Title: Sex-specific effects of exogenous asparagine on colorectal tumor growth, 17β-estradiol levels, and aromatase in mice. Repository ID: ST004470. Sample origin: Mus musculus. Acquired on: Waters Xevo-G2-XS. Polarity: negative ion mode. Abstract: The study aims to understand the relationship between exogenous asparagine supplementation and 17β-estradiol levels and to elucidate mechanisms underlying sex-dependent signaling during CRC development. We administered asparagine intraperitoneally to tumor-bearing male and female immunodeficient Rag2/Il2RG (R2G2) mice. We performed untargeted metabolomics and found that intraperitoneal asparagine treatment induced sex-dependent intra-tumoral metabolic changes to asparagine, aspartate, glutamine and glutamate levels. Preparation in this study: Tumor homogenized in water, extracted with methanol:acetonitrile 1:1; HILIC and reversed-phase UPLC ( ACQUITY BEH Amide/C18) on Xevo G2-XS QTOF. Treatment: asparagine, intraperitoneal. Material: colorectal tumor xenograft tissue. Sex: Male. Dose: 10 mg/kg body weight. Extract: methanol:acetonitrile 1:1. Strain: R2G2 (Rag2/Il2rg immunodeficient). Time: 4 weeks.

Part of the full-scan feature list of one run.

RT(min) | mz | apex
2.53 | 968.053 | 1.1e3
2.53 | 301.018 | 7.8e3
2.53 | 746.560 | 4.3e3
2.53 | 673.484 | 3.7e3
2.53 | 1014.627 | 3.6e3
2.53 | 122.023 | 3.0e3
2.53 | 545.088 | 2.3e3
2.53 | 316.992 | 1.2e3
2.53 | 956.048 | 1.1e3
2.53 | 1091.607 | 1.0e3
2.54 | 727.340 | 7.5e3
2.54 | 800.494 | 1.4e3
2.54 | 1068.636 | 1.4e3
2.54 | 561.061 | 1.3e3
2.54 | 915.535 | 1.1e3
2.54 | 921.556 | 1.0e3
2.54 | 1069.653 | 9.8e2
2.55 | 1064.635 | 3.3e3
2.55 | 725.325 | 2.3e3
2.55 | 1062.613 | 1.3e3
2.55 | 164.034 | 8.8e2
2.55 | 732.514 | 8.8e2
2.56 | 1012.604 | 7.1e3
2.56 | 820.557 | 6.0e3
2.56 | 1036.603 | 3.8e3
2.56 | 793.535 | 3.1e3
2.56 | 1064.624 | 3.0e3
2.56 | 941.560 | 1.2e3
2.56 | 848.582 | 1.2e3
2.56 | 336.995 | 1.1e3
2.56 | 352.970 | 1.1e3
2.56 | 796.548 | 8.1e3
2.56 | 820.566 | 6.1e3
2.56 | 823.576 | 2.6e3
2.56 | 1067.638 | 2.1e3
2.56 | 1068.654 | 1.4e3
2.57 | 248.971 | 7.6e3
2.57 | 798.562 | 2.3e3
2.57 | 134.893 | 1.5e3
2.57 | 894.532 | 2.6e3
2.57 | 337.120 | 2.5e3
2.57 | 898.554 | 1.8e3
2.57 | 192.022 | 1.3e3
2.57 | 784.521 | 1.2e3
2.57 | 826.590 | 1.1e3
2.57 | 1076.720 | 9.4e2
2.58 | 281.340 | 9.5e3
2.58 | 894.522 | 2.5e3
2.58 | 135.048 | 2.5e3
2.58 | 981.185 | 1.4e3
2.58 | 875.177 | 1.2e3
2.58 | 799.561 | 1.1e3
2.58 | 1078.715 | 9.1e2
2.58 | 954.689 | 9.0e2
2.58 | 1157.221 | 9.0e2
2.58 | 926.193 | 8.7e2
2.58 | 228.000 | 3.4e3
2.58 | 684.114 | 1.4e3
2.58 | 928.186 | 1.2e3
2.58 | 1114.596 | 1.0e3
2.58 | 629.115 | 9.7e2
2.58 | 682.114 | 8.7e2
2.59 | 870.529 | 3.3e3
2.59 | 214.995 | 2.2e3
2.59 | 737.115 | 1.2e3
2.59 | 1087.192 | 9.6e2
2.60 | 754.565 | 2.4e3
2.60 | 752.553 | 2.1e3
2.60 | 771.544 | 2.0e3
2.60 | 130.886 | 1.2e3
2.60 | 284.043 | 1.0e3
2.60 | 170.023 | 9.6e2
2.61 | 795.548 | 8.0e3
2.61 | 792.533 | 7.0e3
2.61 | 228.003 | 4.3e3
2.61 | 818.546 | 2.4e3
2.61 | 487.306 | 1.4e3
2.61 | 128.891 | 1.3e3
2.61 | 874.560 | 1.0e3
2.61 | 208.984 | 8.6e3
2.61 | 161.008 | 4.9e3
2.61 | 797.550 | 3.0e3
2.61 | 828.587 | 2.2e3
2.61 | 831.596 | 9.3e2
2.62 | 196.984 | 1.7e3
2.62 | 914.550 | 1.4e3
2.62 | 146.865 | 1.1e3
2.62 | 810.637 | 8.9e2
2.62 | 283.043 | 7.7e3
2.62 | 99.007 | 2.9e3
2.62 | 112.986 | 1.9e3
2.62 | 747.504 | 1.4e3
2.62 | 836.559 | 1.3e3
2.62 | 878.574 | 1.2e3
2.62 | 852.555 | 1.1e3
2.62 | 912.538 | 1.0e3
2.63 | 848.541 | 1.5e3
2.63 | 798.555 | 1.5e3
2.63 | 819.547 | 1.2e3
2.63 | 130.888 | 1.1e3
